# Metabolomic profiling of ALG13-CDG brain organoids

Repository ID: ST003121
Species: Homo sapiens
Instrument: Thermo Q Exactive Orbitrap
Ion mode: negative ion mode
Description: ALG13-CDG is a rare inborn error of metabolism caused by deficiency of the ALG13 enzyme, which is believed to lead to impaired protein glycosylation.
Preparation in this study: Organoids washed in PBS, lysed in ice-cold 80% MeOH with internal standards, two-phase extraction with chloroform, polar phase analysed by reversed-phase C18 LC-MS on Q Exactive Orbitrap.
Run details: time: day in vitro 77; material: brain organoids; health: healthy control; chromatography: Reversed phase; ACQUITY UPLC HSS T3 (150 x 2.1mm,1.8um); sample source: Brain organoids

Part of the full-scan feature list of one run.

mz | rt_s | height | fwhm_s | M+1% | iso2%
237.091 | 93 | 3.4e8 | 2 | - | -
113.024 | 93 | 1.9e7 | 5 | 6 | -
417.154 | 94 | 3.5e8 | 12 | 15 | 4
419.170 | 95 | 3.5e7 | 11 | 15 | 4
237.091 | 96 | 1.6e9 | 6 | 8 | 4
475.190 | 96 | 2.5e8 | 11 | 17 | 8
116.072 | 104 | 6.8e7 | 3 | - | -
116.072 | 106 | 8.7e7 | 4 | 0 | -
116.072 | 109 | 8.2e7 | 6 | - | -
116.072 | 113 | 6.5e7 | 5 | - | -
116.072 | 118 | 4.8e7 | 4 | - | -
116.072 | 119 | 3.5e7 | 3 | - | -
140.012 | 119 | 1.8e7 | 4 | - | -
148.044 | 125 | 2.0e7 | 8 | - | -
148.044 | 128 | 2.0e7 | 5 | 6 | 1
148.044 | 132 | 2.0e7 | 11 | - | -
140.012 | 138 | 2.8e7 | 6 | - | -
140.012 | 142 | 2.4e7 | 2 | - | -
130.087 | 150 | 3.1e7 | 4 | - | -
130.087 | 151 | 9.2e7 | 5 | 6 | -
130.087 | 160 | 1.5e8 | 11 | 7 | -
140.012 | 163 | 2.9e7 | 2 | - | -
180.067 | 163 | 5.4e7 | 34 | - | -
140.012 | 164 | 3.4e7 | 10 | - | -
130.087 | 166 | 1.9e8 | 7 | - | -
140.012 | 167 | 3.3e7 | 10 | 2 | 1
130.087 | 168 | 2.1e8 | 5 | 7 | -
130.087 | 171 | 1.9e8 | 2 | - | -
130.087 | 173 | 1.9e8 | 4 | - | -
140.012 | 175 | 2.2e7 | 3 | - | -
130.087 | 178 | 1.9e8 | 3 | 0 | -
140.012 | 181 | 1.9e7 | 8 | - | -
130.087 | 182 | 1.4e8 | 7 | - | -
130.087 | 192 | 2.3e7 | 5 | - | -
235.974 | 210 | 1.9e7 | 162 | 6 | -
164.072 | 323 | 2.9e7 | 7 | - | -
164.072 | 339 | 6.8e7 | 10 | 11 | -
164.072 | 343 | 9.8e7 | 9 | 0 | -
164.072 | 351 | 3.8e7 | 5 | - | -
146.046 | 377 | 3.7e7 | 6 | - | -
146.046 | 383 | 1.2e8 | 3 | 6 | -
146.046 | 388 | 1.9e8 | 9 | - | -
146.046 | 393 | 1.5e8 | 12 | - | -
132.030 | 407 | 2.5e7 | 5 | - | -
132.030 | 410 | 4.0e7 | 5 | 5 | -
295.096 | 411 | 4.4e7 | 24 | 11 | 4
132.030 | 416 | 4.7e7 | 9 | - | -
141.017 | 425 | 1.9e7 | 2 | - | -
141.017 | 428 | 1.9e7 | 4 | - | -
141.017 | 432 | 2.2e7 | 5 | - | -
234.976 | 441 | 2.5e7 | 57 | - | -
141.017 | 443 | 2.3e7 | 4 | - | -
234.976 | 447 | 2.6e7 | 8 | - | -
141.017 | 451 | 2.4e7 | 3 | - | -
116.929 | 451 | 2.0e7 | 2 | - | -
234.976 | 456 | 2.7e7 | 14 | - | -
141.017 | 461 | 2.7e7 | 5 | - | -
235.974 | 461 | 1.8e7 | 18 | - | -
116.929 | 463 | 2.2e7 | 3 | - | -
141.017 | 464 | 2.9e7 | 8 | - | -
234.976 | 471 | 2.6e7 | 5 | - | -
235.974 | 471 | 1.8e7 | 5 | - | -
234.976 | 474 | 2.9e7 | 11 | - | -
235.974 | 474 | 1.9e7 | 3 | - | -
141.017 | 476 | 3.0e7 | 2 | - | -
116.929 | 478 | 2.5e7 | 3 | - | -
235.974 | 479 | 1.8e7 | 5 | - | -
235.974 | 482 | 1.8e7 | 3 | 2 | -
116.929 | 487 | 2.6e7 | 3 | - | -
235.974 | 488 | 1.8e7 | 3 | - | -
141.017 | 491 | 3.7e7 | 10 | - | -
135.030 | 491 | 1.8e7 | 11 | - | -
96.970 | 493 | 1.8e7 | 3 | - | -
141.017 | 494 | 4.0e7 | 4 | - | -
116.929 | 494 | 3.4e7 | 9 | - | -
141.017 | 496 | 3.6e7 | 3 | - | -
245.043 | 504 | 4.3e7 | 7 | 7 | 2
141.017 | 505 | 4.3e7 | 3 | 4 | 1
116.929 | 505 | 3.6e7 | 9 | - | -
235.974 | 505 | 1.8e7 | 23 | - | -
96.970 | 505 | 1.8e7 | 3 | - | -
116.929 | 509 | 3.6e7 | 4 | - | -
141.017 | 510 | 4.1e7 | 3 | - | -
234.976 | 510 | 2.8e7 | 23 | - | -
308.098 | 512 | 4.3e7 | 7 | 12 | 2
96.970 | 512 | 2.2e7 | 5 | - | -
96.970 | 514 | 2.8e7 | 2 | - | -
116.929 | 515 | 3.6e7 | 9 | - | -
96.970 | 515 | 9.6e7 | 2 | - | -
141.017 | 515 | 3.6e7 | 7 | - | -
96.970 | 516 | 1.3e8 | 2 | - | -
96.970 | 517 | 2.2e8 | 2 | - | -
78.959 | 517 | 3.2e7 | 2 | - | -
96.970 | 518 | 2.6e8 | 2 | - | -
176.936 | 518 | 3.6e7 | 2 | - | -
96.970 | 519 | 2.8e8 | 3 | 0 | 1
194.946 | 519 | 8.0e7 | 4 | 0 | 2
292.923 | 519 | 2.1e7 | 5 | - | -
78.959 | 520 | 3.6e7 | 3 | - | -
132.946 | 522 | 2.6e7 | 2 | - | -
